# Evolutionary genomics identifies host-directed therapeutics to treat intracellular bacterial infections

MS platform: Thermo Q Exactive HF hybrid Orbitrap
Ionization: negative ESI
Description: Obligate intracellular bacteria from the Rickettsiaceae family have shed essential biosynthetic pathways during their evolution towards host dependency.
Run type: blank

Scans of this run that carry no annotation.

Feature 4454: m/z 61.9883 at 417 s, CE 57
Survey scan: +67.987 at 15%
strong (>30%): 61.988

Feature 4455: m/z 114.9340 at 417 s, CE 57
strong (>30%): 97.931 99.926 114.934
medium (5-30%): 104.919

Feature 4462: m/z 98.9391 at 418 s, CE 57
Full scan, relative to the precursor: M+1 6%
strong (>30%): 97.931
medium (5-30%): 98.907 98.939 98.972

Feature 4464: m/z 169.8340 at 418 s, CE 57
strong (>30%): 132.868 134.865
medium (5-30%): 169.834
weak (<5%): 126.881 134.894

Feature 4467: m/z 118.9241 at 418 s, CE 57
strong (>30%): 118.924
medium (5-30%): 99.926 101.924
weak (<5%): 101.930

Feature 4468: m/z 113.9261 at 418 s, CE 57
strong (>30%): 97.931 113.926
medium (5-30%): 68.654

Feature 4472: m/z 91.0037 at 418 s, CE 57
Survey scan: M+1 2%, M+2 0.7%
strong (>30%): 71.459 78.805 82.778

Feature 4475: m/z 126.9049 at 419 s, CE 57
strong (>30%): 126.905
weak (<5%): 95.499

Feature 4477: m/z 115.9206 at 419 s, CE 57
strong (>30%): 99.926 115.921

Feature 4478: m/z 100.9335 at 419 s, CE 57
strong (>30%): 99.926
medium (5-30%): 100.926 100.934
weak (<5%): 99.904

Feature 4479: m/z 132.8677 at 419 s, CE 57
strong (>30%): 115.921 132.868
medium (5-30%): 99.926
weak (<5%): 97.931 100.934

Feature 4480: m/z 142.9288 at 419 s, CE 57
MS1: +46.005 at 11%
strong (>30%): 113.926
medium (5-30%): 80.234 84.534 97.931 104.679 134.759

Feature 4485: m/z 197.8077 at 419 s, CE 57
strong (>30%): 160.842 162.839 197.808
medium (5-30%): 177.903
weak (<5%): 61.988 62.893 99.926

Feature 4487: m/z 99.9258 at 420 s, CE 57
strong (>30%): 99.926
weak (<5%): 69.158 75.061

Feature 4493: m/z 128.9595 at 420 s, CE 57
strong (>30%): 54.951 60.075 62.239 99.926 117.645

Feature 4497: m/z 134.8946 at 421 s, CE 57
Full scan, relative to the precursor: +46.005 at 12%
strong (>30%): 134.895
medium (5-30%): 99.926

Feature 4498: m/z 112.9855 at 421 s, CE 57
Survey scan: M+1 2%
strong (>30%): 68.996
medium (5-30%): 112.986

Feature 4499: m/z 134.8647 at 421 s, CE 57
strong (>30%): 99.926 134.865
weak (<5%): 65.023 87.898 93.898 97.931

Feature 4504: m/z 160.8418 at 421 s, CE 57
strong (>30%): 116.928 160.842
medium (5-30%): 83.062 99.926 125.899 142.925
weak (<5%): 73.968

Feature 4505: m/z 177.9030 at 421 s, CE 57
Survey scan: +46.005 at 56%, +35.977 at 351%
strong (>30%): 177.903
medium (5-30%): 99.926
weak (<5%): 61.890

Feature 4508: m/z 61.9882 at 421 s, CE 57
strong (>30%): 61.988
weak (<5%): 55.974

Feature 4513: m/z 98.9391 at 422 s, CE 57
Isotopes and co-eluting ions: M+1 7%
strong (>30%): 78.966 98.939
medium (5-30%): 79.979 96.977

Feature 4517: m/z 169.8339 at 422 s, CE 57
strong (>30%): 132.868 134.865
medium (5-30%): 169.834
weak (<5%): 134.894

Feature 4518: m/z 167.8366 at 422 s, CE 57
strong (>30%): 132.868
medium (5-30%): 167.836

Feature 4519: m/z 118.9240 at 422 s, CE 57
strong (>30%): 118.924
medium (5-30%): 99.926 101.924
weak (<5%): 93.961 101.930 110.849

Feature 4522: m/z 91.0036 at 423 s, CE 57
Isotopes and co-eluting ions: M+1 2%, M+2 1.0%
strong (>30%): 57.257 58.320 75.509 75.514 77.172 78.104

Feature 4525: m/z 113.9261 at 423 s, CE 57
strong (>30%): 97.931 113.926
medium (5-30%): 64.901 104.918

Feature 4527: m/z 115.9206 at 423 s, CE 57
strong (>30%): 99.926 115.921

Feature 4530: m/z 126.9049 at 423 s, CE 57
strong (>30%): 126.905
weak (<5%): 66.920 81.115

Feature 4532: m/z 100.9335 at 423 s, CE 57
strong (>30%): 99.926
medium (5-30%): 100.926 100.934
weak (<5%): 99.905
